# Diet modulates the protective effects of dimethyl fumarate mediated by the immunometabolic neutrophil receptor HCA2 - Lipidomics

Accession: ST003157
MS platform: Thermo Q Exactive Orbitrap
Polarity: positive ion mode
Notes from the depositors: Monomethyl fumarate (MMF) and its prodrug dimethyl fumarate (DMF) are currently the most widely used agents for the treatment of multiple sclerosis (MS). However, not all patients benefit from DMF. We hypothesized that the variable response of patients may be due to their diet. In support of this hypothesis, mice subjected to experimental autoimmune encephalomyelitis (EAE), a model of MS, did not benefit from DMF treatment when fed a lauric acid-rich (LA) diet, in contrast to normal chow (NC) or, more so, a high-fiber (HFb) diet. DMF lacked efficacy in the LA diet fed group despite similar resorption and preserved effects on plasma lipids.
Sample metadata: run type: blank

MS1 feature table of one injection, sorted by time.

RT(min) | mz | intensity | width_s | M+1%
16.12 | 791.828 | 3.4e4 | 14 | -
16.12 | 407.141 | 3.4e4 | 11 | -
16.12 | 268.977 | 3.2e4 | 8 | -
16.12 | 573.851 | 3.2e4 | 28 | -
16.12 | 415.126 | 3.0e4 | 8 | -
16.12 | 407.334 | 2.8e4 | 46 | -
16.12 | 322.077 | 2.8e4 | 7 | -
16.12 | 381.262 | 2.7e4 | 81 | -
16.12 | 445.119 | 2.4e4 | 11 | -
16.14 | 848.358 | 2.1e5 | 7 | -
16.14 | 299.061 | 1.1e5 | 8 | -
16.14 | 848.399 | 9.1e4 | 7 | -
16.14 | 665.460 | 5.0e4 | 17 | -
16.14 | 685.205 | 4.5e4 | 36 | -
16.14 | 581.490 | 4.2e4 | 11 | -
16.14 | 283.030 | 4.1e4 | 8 | -
16.14 | 723.506 | 3.7e4 | 10 | -
16.14 | 771.612 | 3.7e4 | 16 | -
16.14 | 540.448 | 3.2e4 | 14 | -
16.14 | 600.467 | 3.1e4 | 11 | -
16.14 | 655.853 | 3.1e4 | 11 | -
16.14 | 429.087 | 3.1e4 | 7 | -
16.14 | 488.955 | 3.0e4 | 12 | -
16.14 | 608.396 | 2.8e4 | 26 | -
16.14 | 747.884 | 2.7e4 | 14 | -
16.14 | 843.584 | 2.7e4 | 15 | -
16.14 | 301.141 | 2.6e4 | 267 | -
16.14 | 603.534 | 2.1e4 | 27 | -
16.17 | 893.631 | 8.4e4 | 10 | -
16.17 | 540.891 | 6.9e4 | 351 | -
16.17 | 281.050 | 3.8e4 | 10 | -
16.17 | 690.882 | 3.6e4 | 36 | -
16.17 | 431.350 | 3.3e4 | 39 | -
16.17 | 516.904 | 3.1e4 | 11 | -
16.17 | 752.607 | 2.3e4 | 15 | -
16.19 | 554.906 | 7.0e4 | 275 | -
16.19 | 692.615 | 4.5e4 | 6 | -
16.19 | 760.223 | 4.1e4 | 105 | -
16.19 | 643.528 | 3.9e4 | 9 | -
16.19 | 687.445 | 2.9e4 | 31 | -
16.21 | 569.434 | 3.8e4 | 10 | -
16.21 | 701.412 | 2.7e4 | 39 | -
16.24 | 553.459 | 6.6e4 | 11 | 40
16.24 | 563.501 | 5.2e4 | 10 | -
16.24 | 558.546 | 3.0e4 | 10 | 36
16.28 | 579.536 | 9.3e4 | 10 | 40
16.28 | 635.503 | 3.6e4 | 9 | 36
16.31 | 674.632 | 4.5e4 | 10 | 48
16.31 | 614.574 | 3.4e4 | 10 | 54
16.33 | 549.430 | 1.3e5 | 9 | 36
16.33 | 544.475 | 9.6e4 | 9 | 35
16.33 | 527.448 | 5.9e4 | 10 | 37
16.33 | 565.404 | 4.6e4 | 9 | 37
16.33 | 471.385 | 2.9e4 | 10 | -
16.36 | 661.541 | 2.3e5 | 19 | 42
16.36 | 656.585 | 1.2e5 | 21 | 44
16.36 | 645.545 | 6.3e4 | 15 | 44
16.41 | 888.681 | 6.3e4 | 12 | -
16.43 | 893.636 | 7.3e4 | 12 | 54
16.43 | 726.628 | 2.4e4 | 18 | 66
16.45 | 503.447 | 1.6e5 | 9 | 38
16.45 | 447.384 | 6.6e4 | 10 | 37
16.45 | 721.598 | 3.4e4 | 12 | 47
16.45 | 559.509 | 2.9e4 | 9 | -
16.48 | 731.583 | 4.1e4 | 15 | 50
16.48 | 712.627 | 2.4e4 | 10 | -
16.53 | 784.671 | 2.2e4 | 11 | 55
16.55 | 687.559 | 3.3e4 | 24 | 37
16.58 | 749.553 | 7.1e4 | 11 | 45
16.58 | 744.596 | 2.3e4 | 11 | -
16.65 | 1517.432 | 5.4e4 | 11 | 124
16.65 | 1516.430 | 3.5e4 | 9 | -
16.70 | 732.837 | 3.9e4 | 9 | 59
16.70 | 671.527 | 3.4e4 | 9 | 58
16.70 | 517.464 | 2.3e4 | 12 | 40
16.75 | 767.625 | 1.3e5 | 9 | 55
16.75 | 790.719 | 2.4e4 | 9 | 48
16.78 | 702.641 | 2.2e4 | 15 | 46
16.80 | 732.653 | 8.4e4 | 11 | 49
16.80 | 692.660 | 3.7e4 | 11 | 52
16.86 | 706.634 | 4.1e4 | 14 | -
16.86 | 684.653 | 2.6e4 | 14 | 53
16.91 | 791.604 | 3.6e4 | 28 | 49
16.93 | 693.547 | 6.3e4 | 8 | -
16.93 | 671.565 | 6.3e4 | 10 | 36
16.93 | 709.543 | 5.4e4 | 14 | 49
16.93 | 704.586 | 2.5e4 | 11 | -
16.93 | 707.638 | 2.3e4 | 13 | -
16.95 | 962.833 | 3.4e4 | 16 | -
16.95 | 630.603 | 3.3e4 | 10 | -
16.95 | 937.749 | 2.7e4 | 187 | -
16.95 | 611.187 | 2.3e4 | 224 | -
16.95 | 1073.808 | 2.1e4 | 13 | -
16.97 | 922.386 | 7.9e4 | 8 | -
16.97 | 595.508 | 5.1e4 | 18 | 39
16.97 | 887.251 | 3.9e4 | 5 | -
16.97 | 894.842 | 3.9e4 | 7 | -
16.97 | 636.908 | 3.7e4 | 15 | -
16.97 | 624.238 | 3.2e4 | 324 | 49
16.97 | 675.554 | 2.8e4 | 14 | -
16.97 | 583.448 | 2.6e4 | 7 | -
16.97 | 590.552 | 2.5e4 | 11 | -
16.97 | 723.510 | 2.4e4 | 13 | -
16.97 | 452.928 | 2.3e4 | 8 | -
16.97 | 574.888 | 2.2e4 | 18 | -
16.97 | 642.875 | 2.1e4 | 16 | -
16.97 | 975.813 | 2.1e4 | 7 | -
16.99 | 921.407 | 1.2e5 | 8 | 80
16.99 | 488.873 | 8.6e4 | 230 | -
16.99 | 907.649 | 8.5e4 | 12 | 57
16.99 | 963.334 | 8.2e4 | 8 | 65
16.99 | 962.334 | 8.0e4 | 8 | -
16.99 | 921.388 | 7.1e4 | 8 | -
16.99 | 738.640 | 6.3e4 | 8 | 40
16.99 | 721.613 | 5.7e4 | 7 | -
16.99 | 961.336 | 5.1e4 | 8 | -
16.99 | 515.893 | 5.1e4 | 273 | -
16.99 | 257.303 | 5.0e4 | 168 | -
16.99 | 567.477 | 4.0e4 | 16 | -
16.99 | 589.537 | 3.9e4 | 159 | -
16.99 | 759.611 | 3.5e4 | 16 | 53
16.99 | 682.597 | 3.2e4 | 9 | -
16.99 | 666.601 | 3.0e4 | 5 | -
16.99 | 505.863 | 3.0e4 | 15 | -
16.99 | 787.650 | 2.7e4 | 27 | -
16.99 | 433.366 | 2.7e4 | 16 | -
16.99 | 577.517 | 2.7e4 | 13 | -
16.99 | 981.278 | 2.7e4 | 11 | -
16.99 | 749.589 | 2.7e4 | 12 | -
16.99 | 923.621 | 2.6e4 | 7 | -
16.99 | 717.885 | 2.4e4 | 21 | -
16.99 | 1192.792 | 2.4e4 | 13 | -
17.02 | 902.692 | 6.6e4 | 11 | 82
17.02 | 656.582 | 5.8e4 | 11 | -
17.02 | 553.458 | 4.1e4 | 11 | -
17.02 | 832.243 | 3.6e4 | 57 | 81
17.02 | 707.544 | 3.1e4 | 20 | -
17.02 | 702.589 | 3.0e4 | 20 | -
17.02 | 884.816 | 2.7e4 | 16 | -
17.02 | 551.503 | 2.4e4 | 13 | -
17.02 | 437.877 | 2.2e4 | 74 | -
17.04 | 661.538 | 9.7e4 | 9 | 47
17.04 | 633.542 | 3.6e4 | 11 | -
17.06 | 786.649 | 3.2e4 | 28 | -
17.11 | 577.482 | 5.3e4 | 13 | 39
17.11 | 1051.730 | 2.6e4 | 10 | 69
17.13 | 767.622 | 7.5e4 | 8 | 56
17.13 | 572.527 | 3.6e4 | 14 | -
17.15 | 1591.448 | 6.5e4 | 7 | 117
17.15 | 1590.447 | 4.1e4 | 7 | -
17.15 | 646.614 | 3.3e4 | 11 | 49
17.18 | 746.692 | 3.2e4 | 9 | 49
17.28 | 945.816 | 5.2e4 | 10 | 60
17.30 | 768.677 | 3.1e4 | 15 | 55
17.33 | 751.629 | 2.0e5 | 9 | 53
17.33 | 773.608 | 1.9e5 | 9 | 57
17.33 | 677.555 | 6.0e4 | 9 | 53
17.33 | 668.659 | 3.1e4 | 10 | 51
17.35 | 701.551 | 8.3e4 | 9 | 48
17.35 | 696.596 | 6.9e4 | 9 | 48
17.35 | 690.642 | 5.1e4 | 10 | 48
17.35 | 746.666 | 2.8e4 | 13 | 48
17.35 | 743.542 | 2.3e4 | 7 | -
17.38 | 705.587 | 4.1e4 | 9 | 49
17.38 | 727.567 | 4.0e4 | 9 | 51
17.38 | 722.612 | 3.0e4 | 9 | 50
17.40 | 716.658 | 6.7e4 | 12 | 47
17.40 | 806.463 | 3.6e4 | 9 | 68
17.43 | 800.668 | 4.2e4 | 12 | -
17.43 | 676.665 | 3.1e4 | 9 | 43
17.43 | 688.626 | 2.7e4 | 13 | 51
17.45 | 805.622 | 4.5e4 | 12 | 55
17.50 | 720.652 | 2.2e4 | 15 | 49
17.55 | 921.670 | 1.1e5 | 29 | 60
17.55 | 916.714 | 9.4e4 | 28 | 56
17.55 | 937.643 | 2.3e4 | 21 | 60
17.60 | 607.567 | 1.2e5 | 10 | 42
17.60 | 1664.463 | 3.4e4 | 10 | 160
17.62 | 760.864 | 5.6e4 | 8 | 57
17.62 | 642.605 | 5.1e4 | 10 | 43
17.62 | 467.410 | 4.6e4 | 10 | -
17.62 | 663.533 | 3.4e4 | 10 | 45
17.62 | 787.644 | 2.2e4 | 15 | 54
17.64 | 684.615 | 1.8e5 | 14 | 41
17.64 | 979.305 | 6.1e4 | 8 | 60
17.64 | 702.662 | 4.0e4 | 8 | -
17.64 | 1037.354 | 2.9e4 | 5 | -
17.67 | 978.307 | 5.1e4 | 8 | -
17.67 | 977.306 | 4.8e4 | 8 | -
17.67 | 705.545 | 3.1e4 | 15 | 47
17.67 | 1036.353 | 2.5e4 | 7 | -
17.69 | 591.533 | 2.4e4 | 11 | -
17.71 | 908.793 | 1.1e5 | 10 | 58
17.71 | 504.886 | 2.2e4 | 142 | -
17.74 | 913.749 | 1.7e5 | 10 | 56
17.76 | 930.728 | 7.9e4 | 22 | 66
17.76 | 1555.087 | 2.5e4 | 8 | 79
17.80 | 935.684 | 8.4e4 | 35 | 62
17.80 | 715.588 | 4.4e4 | 28 | 51
17.80 | 660.630 | 2.4e4 | 11 | -
